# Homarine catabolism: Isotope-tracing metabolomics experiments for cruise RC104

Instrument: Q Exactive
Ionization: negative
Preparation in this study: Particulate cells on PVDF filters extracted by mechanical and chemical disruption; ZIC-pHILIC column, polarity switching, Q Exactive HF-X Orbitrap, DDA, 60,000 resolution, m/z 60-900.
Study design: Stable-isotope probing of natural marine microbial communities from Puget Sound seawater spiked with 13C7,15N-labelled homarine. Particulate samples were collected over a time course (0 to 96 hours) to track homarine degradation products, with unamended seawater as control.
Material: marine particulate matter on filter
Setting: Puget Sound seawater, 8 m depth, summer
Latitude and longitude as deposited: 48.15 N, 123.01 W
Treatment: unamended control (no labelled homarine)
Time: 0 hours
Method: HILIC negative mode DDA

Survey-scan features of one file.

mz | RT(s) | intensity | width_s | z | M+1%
146.046 | 1467 | 3.6e4 | 10 | - | -
158.046 | 1467 | 3.1e4 | 18 | - | -
167.065 | 1467 | 3.1e4 | 25 | - | -
228.069 | 1467 | 3.1e4 | 15 | - | -
111.027 | 1467 | 2.5e4 | 7 | - | -
70.028 | 1467 | 2.5e4 | 13 | - | -
131.045 | 1468 | 6.3e4 | 12 | - | -
74.019 | 1468 | 4.4e4 | 7 | - | -
196.036 | 1468 | 4.2e4 | 20 | - | -
73.039 | 1470 | 4.2e4 | 5 | - | -
151.070 | 1470 | 3.5e4 | 12 | - | -
234.063 | 1470 | 3.3e4 | 13 | - | -
238.948 | 1471 | 5.1e4 | 21 | - | -
141.049 | 1471 | 3.9e4 | 14 | - | -
198.078 | 1471 | 3.9e4 | 18 | - | -
251.078 | 1472 | 4.6e4 | 10 | - | -
211.083 | 1472 | 3.8e4 | 22 | - | -
115.006 | 1472 | 3.6e4 | 39 | - | -
161.054 | 1472 | 3.5e4 | 13 | - | -
174.973 | 1472 | 2.9e4 | 17 | - | -
260.079 | 1472 | 2.5e4 | 6 | - | -
141.041 | 1472 | 2.4e4 | 15 | - | -
107.995 | 1472 | 2.4e4 | 7 | - | -
264.074 | 1472 | 2.4e4 | 6 | - | -
197.067 | 1473 | 6.6e4 | 25 | - | -
106.048 | 1473 | 4.9e4 | 45 | - | -
173.056 | 1473 | 3.9e4 | 9 | - | -
200.067 | 1473 | 2.9e4 | 12 | - | -
204.041 | 1473 | 2.6e4 | 11 | - | -
148.112 | 1473 | 2.5e4 | 10 | - | -
139.033 | 1474 | 3.7e4 | 16 | - | -
124.022 | 1475 | 6.3e4 | 22 | - | -
181.061 | 1475 | 5.0e4 | 25 | - | -
158.056 | 1475 | 4.1e4 | 16 | - | -
142.013 | 1476 | 4.8e4 | 33 | - | -
155.009 | 1476 | 3.7e4 | 15 | - | -
81.008 | 1476 | 3.6e4 | 16 | - | -
220.072 | 1476 | 2.7e4 | 6 | - | -
204.077 | 1476 | 2.5e4 | 7 | - | -
151.070 | 1477 | 3.7e4 | 4 | - | -
280.905 | 1477 | 3.1e4 | 13 | - | -
84.021 | 1479 | 5.5e4 | 16 | - | -
103.029 | 1479 | 4.4e4 | 33 | - | -
110.036 | 1479 | 3.4e4 | 10 | - | -
211.062 | 1479 | 3.8e4 | 16 | - | -
121.022 | 1479 | 3.7e4 | 8 | - | -
152.034 | 1479 | 3.6e4 | 10 | - | -
131.024 | 1479 | 3.2e4 | 13 | - | -
157.122 | 1481 | 6.4e4 | 45 | - | -
120.032 | 1481 | 3.4e4 | 10 | - | -
128.053 | 1482 | 3.5e4 | 24 | - | -
145.040 | 1483 | 5.3e4 | 45 | - | -
227.057 | 1483 | 4.9e4 | 25 | - | -
61.003 | 1483 | 3.9e4 | 18 | - | -
93.019 | 1484 | 6.7e4 | 11 | - | -
165.066 | 1484 | 5.4e4 | 17 | - | -
94.011 | 1484 | 4.9e4 | 47 | - | -
191.093 | 1484 | 4.6e4 | 89 | - | -
139.061 | 1485 | 7.5e4 | 32 | - | -
100.022 | 1485 | 5.7e4 | 39 | - | -
142.050 | 1485 | 5.0e4 | 27 | - | -
206.937 | 1486 | 5.9e4 | 22 | - | -
109.998 | 1486 | 5.0e4 | 38 | - | -
200.957 | 1486 | 4.1e4 | 13 | - | -
137.071 | 1487 | 4.2e4 | 49 | - | -
121.998 | 1487 | 4.2e4 | 24 | - | -
71.024 | 1487 | 4.0e4 | 27 | - | -
133.059 | 1488 | 6.5e4 | 7 | - | -
204.088 | 1488 | 5.8e4 | 63 | - | -
140.053 | 1488 | 5.6e4 | 10 | - | -
130.050 | 1488 | 5.1e4 | 39 | - | -
83.019 | 1491 | 4.6e4 | 10 | - | -
172.051 | 1491 | 6.8e4 | 34 | - | -
117.045 | 1491 | 6.2e4 | 91 | - | -
304.901 | 1491 | 5.9e4 | 6 | - | -
176.082 | 1491 | 4.7e4 | 26 | - | -
107.037 | 1493 | 7.0e4 | 23 | - | -
99.976 | 1493 | 6.6e4 | 18 | - | -
73.039 | 1493 | 5.6e4 | 10 | - | -
82.016 | 1494 | 7.5e4 | 26 | - | -
115.029 | 1494 | 6.6e4 | 33 | - | -
164.057 | 1494 | 5.1e4 | 30 | - | -
